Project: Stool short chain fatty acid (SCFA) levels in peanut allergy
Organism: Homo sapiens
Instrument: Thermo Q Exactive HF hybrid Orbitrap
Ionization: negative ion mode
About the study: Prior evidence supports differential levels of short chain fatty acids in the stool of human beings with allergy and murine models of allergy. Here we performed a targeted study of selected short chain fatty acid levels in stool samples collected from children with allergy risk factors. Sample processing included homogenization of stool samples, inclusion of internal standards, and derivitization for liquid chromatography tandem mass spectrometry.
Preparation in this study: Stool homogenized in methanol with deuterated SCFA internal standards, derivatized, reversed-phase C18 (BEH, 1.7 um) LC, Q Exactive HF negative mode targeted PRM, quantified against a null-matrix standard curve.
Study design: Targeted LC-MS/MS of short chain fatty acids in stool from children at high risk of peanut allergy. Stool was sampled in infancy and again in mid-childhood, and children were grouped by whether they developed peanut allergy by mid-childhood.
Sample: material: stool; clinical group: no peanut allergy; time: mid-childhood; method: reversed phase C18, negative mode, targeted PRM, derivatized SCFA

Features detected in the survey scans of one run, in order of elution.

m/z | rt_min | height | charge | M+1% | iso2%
154.9275 | 9.48 | 1.1e4 | - | - | -
481.0137 | 9.48 | 9.6e3 | - | - | -
289.0084 | 9.48 | 1.8e4 | - | - | -
304.1236 | 9.48 | 1.8e4 | - | - | -
380.9998 | 9.48 | 1.5e4 | - | - | -
215.0134 | 9.48 | 1.1e4 | - | - | -
401.0426 | 9.49 | 1.3e4 | - | - | -
414.0304 | 9.50 | 1.5e4 | - | - | -
383.0520 | 9.50 | 1.2e4 | - | - | -
315.1397 | 9.50 | 2.4e4 | - | - | -
445.0324 | 9.50 | 1.9e4 | - | - | -
286.1258 | 9.51 | 2.3e4 | - | - | -
224.9990 | 9.51 | 2.0e4 | - | - | -
303.1166 | 9.51 | 1.9e4 | - | - | -
427.0416 | 9.51 | 1.5e4 | - | - | -
223.1280 | 9.52 | 2.0e4 | - | - | -
338.9889 | 9.52 | 1.8e4 | - | - | -
215.1287 | 9.52 | 1.7e4 | - | - | -
190.9933 | 9.52 | 1.7e4 | - | - | -
316.9870 | 9.52 | 1.6e4 | - | - | -
317.0233 | 9.52 | 1.4e4 | - | - | -
476.2351 | 9.52 | 2.1e4 | - | - | -
252.9906 | 9.52 | 1.9e4 | - | - | -
446.9069 | 9.52 | 1.7e4 | - | - | -
196.1169 | 9.52 | 1.7e4 | - | - | -
191.0194 | 9.53 | 1.7e4 | - | - | -
354.9842 | 9.53 | 1.5e4 | - | - | -
188.8872 | 9.53 | 1.4e4 | - | - | -
176.8168 | 9.54 | 2.4e4 | - | - | -
329.2340 | 9.54 | 2.2e4 | - | - | -
154.9955 | 9.54 | 1.5e4 | - | - | -
411.0105 | 9.54 | 1.1e4 | - | - | -
159.8932 | 9.54 | 1.1e4 | - | - | -
465.0187 | 9.54 | 9.8e3 | - | - | -
311.8339 | 9.54 | 8.1e3 | - | - | -
174.9962 | 9.54 | 7.7e3 | - | - | -
379.0043 | 9.55 | 1.2e4 | - | - | -
267.0266 | 9.55 | 1.1e4 | - | - | -
173.0226 | 9.55 | 1.1e4 | - | - | -
159.9812 | 9.55 | 9.9e3 | - | - | -
152.9962 | 9.55 | 9.0e3 | - | - | -
238.1100 | 9.55 | 8.2e3 | - | - | -
236.7590 | 9.55 | 7.3e3 | - | - | -
408.9926 | 9.55 | 1.3e4 | - | - | -
209.0818 | 9.55 | 9.7e3 | - | - | -
235.0039 | 9.55 | 9.3e3 | - | - | -
203.0135 | 9.55 | 8.1e3 | - | - | -
166.0140 | 9.56 | 8.3e3 | - | - | -
282.9501 | 9.56 | 9.8e3 | - | - | -
203.8442 | 9.56 | 9.2e3 | - | - | -
262.9941 | 9.56 | 8.1e3 | - | - | -
269.0022 | 9.56 | 7.5e3 | - | - | -
235.8619 | 9.56 | 1.5e4 | - | - | -
235.0202 | 9.56 | 1.1e4 | - | - | -
273.9188 | 9.56 | 1.1e4 | - | - | -
285.0372 | 9.56 | 9.4e3 | - | - | -
150.9461 | 9.56 | 9.1e3 | - | - | -
171.0657 | 9.56 | 8.9e3 | - | - | -
193.9264 | 9.56 | 7.2e3 | - | - | -
153.9326 | 9.57 | 1.1e4 | - | - | -
243.9471 | 9.57 | 8.3e3 | - | - | -
184.8894 | 9.57 | 8.3e3 | - | - | -
242.9898 | 9.57 | 7.9e3 | - | - | -
248.9995 | 9.57 | 1.2e4 | - | - | -
336.1764 | 9.58 | 1.6e4 | - | - | -
333.8987 | 9.58 | 8.1e3 | - | - | -
421.0913 | 9.58 | 7.8e3 | - | - | -
187.0184 | 9.58 | 7.8e3 | - | - | -
259.0207 | 9.58 | 5.7e3 | - | - | -
213.1041 | 9.58 | 5.6e3 | - | - | -
251.0316 | 9.58 | 5.4e3 | - | - | -
227.1290 | 9.58 | 1.6e4 | - | - | -
301.2027 | 9.58 | 8.9e3 | - | - | -
420.8421 | 9.58 | 8.7e3 | - | - | -
170.9866 | 9.58 | 8.3e3 | - | - | -
225.9159 | 9.58 | 5.8e3 | - | - | -
173.0815 | 9.59 | 7.1e3 | - | - | -
261.0005 | 9.59 | 5.9e3 | - | - | -
235.9902 | 9.59 | 1.4e4 | - | - | -
153.8679 | 9.59 | 1.1e4 | - | - | -
302.8996 | 9.59 | 7.8e3 | - | - | -
187.8732 | 9.59 | 7.8e3 | - | - | -
262.9951 | 9.59 | 7.5e3 | - | - | -
277.0114 | 9.59 | 5.7e3 | - | - | -
283.9474 | 9.60 | 7.2e3 | - | - | -
425.0264 | 9.60 | 6.5e3 | - | - | -
343.0229 | 9.60 | 6.0e3 | - | - | -
236.0679 | 9.60 | 9.7e3 | - | - | -
159.9385 | 9.60 | 7.1e3 | - | - | -
219.0086 | 9.60 | 6.6e3 | - | - | -
299.1494 | 9.60 | 6.4e3 | - | - | -
199.0014 | 9.60 | 7.7e3 | - | - | -
209.9212 | 9.60 | 6.4e3 | - | - | -
229.9374 | 9.60 | 5.9e3 | - | - | -
190.9933 | 9.61 | 1.4e4 | - | - | -
413.0061 | 9.62 | 5.9e3 | - | - | -
168.0021 | 9.62 | 5.9e3 | - | - | -
280.0112 | 9.62 | 5.4e3 | - | - | -
171.9802 | 9.63 | 1.7e4 | - | - | -
171.0657 | 9.63 | 7.1e3 | - | - | -
170.9868 | 9.63 | 1.0e4 | - | - | -
333.9388 | 9.63 | 6.2e3 | - | - | -
294.9991 | 9.63 | 5.8e3 | - | - | -
161.0350 | 9.64 | 7.3e3 | - | - | -
174.9971 | 9.64 | 7.0e3 | - | - | -
356.8313 | 9.64 | 7.0e3 | - | - | -
216.0131 | 9.64 | 5.9e3 | - | - | -
230.9000 | 9.64 | 6.7e3 | - | - | -
275.9065 | 9.64 | 6.2e3 | - | - | -
367.0405 | 9.64 | 6.1e3 | - | - | -
259.8563 | 9.64 | 5.5e3 | - | - | -
437.2765 | 9.65 | 1.6e4 | - | - | -
286.9765 | 9.65 | 1.3e4 | - | - | -
233.9469 | 9.65 | 7.9e3 | - | - | -
228.9637 | 9.65 | 7.0e3 | - | - | -
333.1360 | 9.65 | 7.6e3 | - | - | -
465.0186 | 9.65 | 6.0e3 | - | - | -
365.0447 | 9.65 | 6.4e3 | - | - | -
242.1763 | 9.66 | 1.2e4 | - | - | -
261.8928 | 9.66 | 8.3e3 | - | - | -
239.0148 | 9.66 | 7.5e3 | - | - | -
263.8899 | 9.66 | 6.0e3 | - | - | -
330.8998 | 9.66 | 7.2e3 | - | - | -
269.0023 | 9.66 | 6.7e3 | - | - | -
248.0802 | 9.66 | 6.4e3 | - | - | -
322.8874 | 9.66 | 6.1e3 | - | - | -
166.9262 | 9.67 | 1.0e4 | - | - | -
184.8949 | 9.67 | 6.3e3 | - | - | -
329.2341 | 9.67 | 6.5e3 | - | - | -
318.8755 | 9.67 | 5.6e3 | - | - | -
174.9976 | 9.68 | 1.0e4 | - | - | -
170.9868 | 9.68 | 9.1e3 | - | - | -
345.0386 | 9.68 | 7.4e3 | - | - | -
256.8899 | 9.68 | 6.7e3 | - | - | -
345.0186 | 9.68 | 6.0e3 | - | - | -
371.0352 | 9.68 | 5.8e3 | - | - | -
318.0929 | 9.68 | 2.3e4 | - | - | -
151.0393 | 9.68 | 1.6e4 | - | - | -
440.1334 | 9.68 | 1.4e4 | - | - | -
336.1573 | 9.68 | 1.3e4 | - | - | -
162.8385 | 9.68 | 1.0e4 | - | - | -
476.1100 | 9.68 | 8.4e3 | - | - | -
299.0529 | 9.68 | 5.4e3 | - | - | -
314.8745 | 9.69 | 6.0e3 | - | - | -
247.9240 | 9.69 | 8.2e3 | - | - | -
304.9179 | 9.69 | 6.9e3 | - | - | -
219.0086 | 9.69 | 5.9e3 | - | - | -
333.8987 | 9.69 | 5.5e3 | - | - | -
315.0742 | 9.69 | 1.0e4 | - | - | -
305.0033 | 9.69 | 9.0e3 | - | - | -
267.9092 | 9.69 | 8.1e3 | - | - | -
383.0519 | 9.69 | 7.6e3 | - | - | -
201.9322 | 9.69 | 6.6e3 | - | - | -
477.0388 | 9.70 | 6.4e3 | - | - | -
154.9275 | 9.70 | 7.2e3 | - | - | -
235.0978 | 9.70 | 6.5e3 | - | - | -
216.0131 | 9.70 | 6.0e3 | - | - | -
183.0046 | 9.70 | 5.8e3 | - | - | -
174.9982 | 9.71 | 1.2e4 | - | - | -
242.9898 | 9.71 | 7.2e3 | - | - | -
203.0135 | 9.71 | 7.7e3 | - | - | -
262.9934 | 9.71 | 6.6e3 | - | - | -
377.0449 | 9.71 | 6.5e3 | - | - | -
431.2295 | 9.72 | 1.3e4 | - | - | -
375.2397 | 9.72 | 8.7e3 | - | - | -
185.0027 | 9.72 | 8.3e3 | - | - | -
289.0082 | 9.72 | 7.1e3 | - | - | -
230.9884 | 9.72 | 7.0e3 | - | - | -
173.0814 | 9.72 | 6.9e3 | - | - | -
199.0021 | 9.72 | 6.4e3 | - | - | -
298.8879 | 9.72 | 6.2e3 | - | - | -
164.8949 | 9.72 | 6.0e3 | - | - | -
258.0655 | 9.72 | 1.4e4 | - | - | -
268.0944 | 9.72 | 1.1e4 | - | - | -
290.9918 | 9.72 | 9.9e3 | - | - | -
465.1304 | 9.72 | 8.5e3 | - | - | -
304.9178 | 9.72 | 6.3e3 | - | - | -
212.9980 | 9.72 | 5.4e3 | - | - | -
361.0138 | 9.72 | 7.0e3 | - | - | -
181.0089 | 9.72 | 6.0e3 | - | - | -
195.0040 | 9.72 | 5.9e3 | - | - | -
257.0257 | 9.73 | 6.9e3 | - | - | -
228.9086 | 9.73 | 5.9e3 | - | - | -
200.9193 | 9.73 | 5.6e3 | - | - | -
196.9840 | 9.73 | 5.5e3 | - | - | -
319.0231 | 9.73 | 1.1e4 | - | - | -
405.0012 | 9.73 | 6.3e3 | - | - | -
299.0327 | 9.73 | 6.0e3 | - | - | -
260.0049 | 9.73 | 5.7e3 | - | - | -
365.1412 | 9.73 | 5.7e3 | - | - | -
235.9905 | 9.74 | 1.4e4 | - | - | -
261.0170 | 9.74 | 1.3e4 | - | - | -
285.0011 | 9.74 | 9.7e3 | - | - | -
170.9867 | 9.74 | 8.8e3 | - | - | -
392.0054 | 9.74 | 6.2e3 | - | - | -
265.0310 | 9.74 | 5.5e3 | - | - | -
221.9029 | 9.74 | 1.1e4 | - | - | -
345.0385 | 9.74 | 7.3e3 | - | - | -
229.9374 | 9.74 | 5.5e3 | - | - | -
443.8663 | 9.75 | 7.3e3 | - | - | -
